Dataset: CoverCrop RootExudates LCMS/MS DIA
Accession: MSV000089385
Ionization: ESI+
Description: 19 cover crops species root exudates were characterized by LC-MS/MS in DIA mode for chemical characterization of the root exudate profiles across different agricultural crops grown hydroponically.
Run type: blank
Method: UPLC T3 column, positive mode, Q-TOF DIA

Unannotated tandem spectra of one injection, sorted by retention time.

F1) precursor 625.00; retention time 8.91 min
84.960	514
98.962	138
100.077	168
124.088	110
201.047	328
229.143	70
270.317	219
279.094	407
283.264	999
284.267	181
301.075	150
319.225	475
320.230	77
321.241	221
333.206	93
335.218	84
337.238	68
402.358	215

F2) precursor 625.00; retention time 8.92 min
84.960	999
97.969	140
98.962	280
100.076	340
124.087	154
201.047	719
270.316	463
279.094	789
283.264	943
284.266	139
301.076	268
319.225	880
320.229	155
321.240	413
333.204	160
335.218	150
337.237	136
402.358	192

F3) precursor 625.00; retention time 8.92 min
84.960	999
98.962	301
100.076	323
124.087	185
201.047	729
229.142	167
270.316	519
279.094	801
283.263	485
291.195	135
301.076	295
319.225	984
320.231	150
321.241	540
327.080	239
333.202	146
335.221	188
337.235	140

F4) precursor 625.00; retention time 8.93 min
84.960	999
98.963	325
100.076	295
124.087	178
201.047	806
229.142	156
270.316	514
279.095	891
280.099	142
283.265	312
301.076	294
319.226	971
320.230	146
321.241	521
327.079	309
333.206	166
335.218	157
337.236	171

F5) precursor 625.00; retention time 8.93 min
84.960	999
91.054	126
98.962	288
100.075	338
124.087	180
201.046	679
229.142	139
270.315	392
279.093	746
280.096	135
283.265	254
301.076	283
319.224	838
320.229	146
321.241	487
327.078	319
333.206	219
335.220	143

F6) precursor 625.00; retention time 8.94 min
84.960	999
95.085	137
98.962	335
100.076	280
124.087	166
201.047	691
229.142	172
270.317	376
279.094	798
283.265	251
286.312	144
301.075	257
319.225	928
320.227	158
321.240	462
327.078	285
333.205	165
335.219	137

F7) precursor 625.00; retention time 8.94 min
84.960	999
98.962	262
100.076	327
124.087	189
201.047	793
229.142	163
270.316	254
279.094	889
280.098	138
283.264	232
286.311	132
291.192	150
301.077	296
319.225	817
321.241	509
327.079	299
333.205	163
335.220	188

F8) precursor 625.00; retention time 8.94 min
84.960	999
91.055	162
98.962	268
100.076	354
124.088	248
201.047	844
229.141	168
270.316	176
279.094	898
280.099	150
283.262	235
301.076	366
319.225	838
320.229	152
321.241	488
327.078	174
333.204	151
335.220	154

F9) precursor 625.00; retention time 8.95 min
84.960	999
91.054	154
98.962	256
100.076	336
124.087	173
201.047	838
229.142	152
270.318	149
279.093	810
280.098	122
283.265	202
291.193	121
301.076	321
319.224	890
320.227	145
321.240	395
333.204	195
335.221	168

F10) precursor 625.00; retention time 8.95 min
69.995	142
84.960	999
91.055	161
98.963	307
100.076	319
124.086	150
201.047	760
229.141	146
279.094	891
280.097	128
283.265	192
301.077	274
319.226	827
320.231	162
321.241	452
333.204	150
335.218	162
337.237	125

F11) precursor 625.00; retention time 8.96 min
84.960	999
91.054	199
95.086	139
98.962	320
100.076	357
124.086	181
201.047	719
229.142	211
279.094	844
280.098	151
301.076	315
319.225	902
320.229	157
321.241	468
332.331	185
333.206	220
335.218	192
337.234	144

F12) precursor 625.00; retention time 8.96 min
84.960	999
91.055	292
98.961	240
100.076	357
100.957	131
124.087	148
201.047	794
229.142	182
240.269	183
279.094	913
280.097	153
291.194	134
301.076	334
319.224	837
321.240	443
332.332	440
333.204	181
337.237	144

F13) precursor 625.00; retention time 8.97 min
84.960	901
91.054	422
98.961	305
100.076	262
124.088	172
201.047	670
229.143	175
240.269	375
243.137	138
279.095	800
280.099	140
291.195	132
301.077	281
319.226	808
321.240	383
332.332	999
333.336	230
337.234	137

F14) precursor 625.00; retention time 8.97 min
84.960	560
91.054	329
95.087	83
98.962	176
100.076	179
124.088	96
201.047	467
240.269	401
243.135	81
279.094	477
291.194	82
301.076	168
319.225	551
320.230	84
321.239	238
332.332	999
333.203	98
333.336	228

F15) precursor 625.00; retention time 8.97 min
84.960	478
91.055	351
98.962	123
100.076	155
124.088	103
201.047	410
229.141	76
240.269	380
279.094	462
280.096	81
301.075	185
319.225	475
320.229	81
321.240	211
332.332	999
333.205	88
333.336	260
335.221	95

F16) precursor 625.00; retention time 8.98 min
84.960	442
91.055	349
98.962	131
100.076	164
124.087	75
201.047	454
240.270	404
243.136	73
279.094	500
280.097	94
284.332	96
289.156	78
301.075	194
319.225	459
321.241	204
332.332	999
333.203	73
333.335	246

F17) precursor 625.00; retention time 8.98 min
84.960	560
91.055	341
98.961	164
100.076	184
124.087	98
201.047	426
229.142	101
240.269	353
279.093	509
284.333	202
289.155	95
301.076	209
319.225	638
321.239	228
332.331	999
333.205	93
333.335	199
335.218	110

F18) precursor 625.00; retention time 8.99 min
84.960	802
91.055	354
98.963	260
100.076	237
124.087	136
201.047	519
240.269	369
279.094	672
280.097	126
284.332	363
301.076	209
319.225	772
320.229	125
321.240	308
332.332	999
333.205	142
333.336	226
335.218	128

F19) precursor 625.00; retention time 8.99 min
84.960	999
91.055	353
98.961	302
100.076	329
124.088	195
201.047	640
229.142	162
240.268	249
243.136	159
279.094	789
280.100	166
284.332	569
301.073	249
319.225	850
321.240	376
332.331	722
333.205	192
335.218	185

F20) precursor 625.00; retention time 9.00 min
84.960	999
91.054	324
98.962	317
98.985	189
100.076	366
124.088	228
201.047	907
229.142	176
240.271	195
279.094	934
280.098	175
284.331	469
301.076	332
319.224	933
321.240	364
332.332	538
333.205	202
335.218	174

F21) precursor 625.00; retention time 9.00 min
84.960	999
91.055	210
98.962	254
98.984	345
100.076	368
124.087	205
201.046	758
229.141	143
279.093	786
284.332	470
289.155	285
301.076	302
319.224	907
320.227	150
321.240	363
332.331	307
333.203	168
335.220	162

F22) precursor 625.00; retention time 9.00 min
84.960	999
91.055	173
98.961	289
98.984	905
100.076	310
124.087	213
201.047	785
229.143	166
279.094	839
280.098	181
284.332	410
289.156	727
301.075	311
319.224	866
321.239	327
332.333	222
335.220	158
337.237	153

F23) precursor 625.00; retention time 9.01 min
80.974	185
84.960	455
91.054	84
98.961	130
98.984	999
100.076	137
124.088	89
201.046	374
243.136	74
279.094	447
284.331	141
289.155	787
301.075	148
319.225	401
320.228	71
321.240	145
333.205	93
335.217	77

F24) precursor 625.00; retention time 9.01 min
80.974	182
84.960	222
91.055	39
98.961	61
98.985	999
100.076	79
124.088	41
201.047	175
233.091	39
279.093	164
284.333	59
289.155	829
290.159	99
296.296	75
301.077	81
319.225	189
321.241	78
333.203	40

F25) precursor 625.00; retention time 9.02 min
80.974	201
84.960	123
98.960	30
98.985	999
100.076	36
136.932	41
155.047	29
192.995	27
201.046	99
233.092	38
249.057	33
279.094	129
289.155	917
290.159	109
296.295	75
301.076	57
319.226	106
321.239	35

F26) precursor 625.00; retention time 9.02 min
80.974	201
84.960	91
98.984	999
100.076	29
136.931	39
155.046	22
192.995	28
201.046	70
233.092	40
249.056	30
273.180	28
279.094	93
289.154	990
290.158	130
296.295	86
301.076	45
319.225	71
321.240	22

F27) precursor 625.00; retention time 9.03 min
80.974	204
84.960	74
98.985	964
136.931	39
155.047	25
192.995	27
201.047	51
233.091	36
249.058	34
273.181	34
279.094	62
289.155	999
289.327	26
290.158	125
296.295	83
301.077	29
319.225	56
321.240	23

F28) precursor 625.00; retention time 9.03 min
80.974	196
84.960	60
98.985	963
136.931	44
155.047	29
192.994	31
201.048	47
233.092	45
249.057	36
267.172	21
273.181	31
279.093	50
289.155	999
289.327	26
290.158	124
296.296	86
301.076	23
319.225	43

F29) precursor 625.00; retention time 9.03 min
80.974	183
84.960	56
98.985	948
136.932	37
155.048	28
192.995	25
201.047	53
233.092	43
249.058	33
267.172	21
273.181	30
279.094	60
289.155	999
289.327	27
290.158	125
296.295	90
301.076	29
319.225	44

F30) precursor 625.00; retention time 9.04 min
80.974	195
84.960	73
98.985	963
136.931	40
155.047	31
192.993	25
201.046	60
233.092	41
249.057	34
273.181	27
279.094	67
289.155	999
289.327	26
290.158	123
296.295	129
297.299	23
301.076	39
319.225	54
